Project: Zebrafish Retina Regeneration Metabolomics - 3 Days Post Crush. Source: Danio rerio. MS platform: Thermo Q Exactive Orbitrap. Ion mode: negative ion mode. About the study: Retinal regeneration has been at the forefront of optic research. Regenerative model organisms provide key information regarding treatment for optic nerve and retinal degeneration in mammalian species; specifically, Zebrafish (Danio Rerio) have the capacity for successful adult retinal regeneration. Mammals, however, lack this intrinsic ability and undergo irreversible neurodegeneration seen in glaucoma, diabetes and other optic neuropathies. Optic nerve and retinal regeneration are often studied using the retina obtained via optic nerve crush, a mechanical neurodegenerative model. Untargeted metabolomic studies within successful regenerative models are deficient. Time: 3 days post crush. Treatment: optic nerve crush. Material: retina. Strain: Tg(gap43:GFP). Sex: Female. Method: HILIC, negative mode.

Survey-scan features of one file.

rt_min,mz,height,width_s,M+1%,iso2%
0.06,101.060,2.8e6,25,-,-
0.08,116.928,6.6e7,5,-,-
0.08,124.006,3.1e6,12,-,-
0.08,146.045,3.3e5,9,-,-
0.08,145.061,2.8e5,10,-,-
0.10,117.928,7.2e6,4,-,-
0.13,116.928,6.5e7,12,-,-
0.15,117.928,7.4e6,7,-,-
0.18,116.927,6.7e7,3,-,-
0.18,158.938,6.0e7,8,-,-
0.18,281.249,1.1e6,4,-,-
0.24,155.001,3.7e6,10,-,-
0.27,116.928,6.0e7,7,-,-
0.27,117.928,6.8e6,4,-,-
0.27,132.923,7.6e5,5,-,-
0.27,158.942,3.2e5,18,-,-
0.29,263.950,4.0e5,159,-,-
0.29,101.023,3.3e5,41,-,-
0.31,159.939,6.3e6,9,-,-
0.31,183.934,9.2e5,16,-,-
0.31,136.891,8.7e5,13,-,-
0.36,116.928,5.5e7,5,0,-
0.36,134.046,5.1e5,10,-,-
0.38,183.934,8.3e5,8,-,-
0.41,84.008,1.4e6,14,-,-
0.46,101.060,1.8e6,199,-,-
0.46,158.942,3.0e5,42,-,-
0.50,141.016,4.4e6,6,-,-
0.50,183.934,9.3e5,6,-,-
0.52,116.928,5.8e7,8,-,-
0.52,117.928,6.4e6,10,-,-
0.52,159.939,6.2e6,5,-,-
0.52,255.233,2.2e6,205,-,-
0.52,283.265,1.4e6,199,-,-
0.52,99.925,9.1e5,14,-,-
0.57,265.149,4.3e5,4,-,-
0.64,239.060,9.5e5,5,-,-
0.64,313.079,4.3e5,5,-,-
0.64,165.040,3.2e5,7,-,-
0.67,116.928,5.6e7,6,-,-
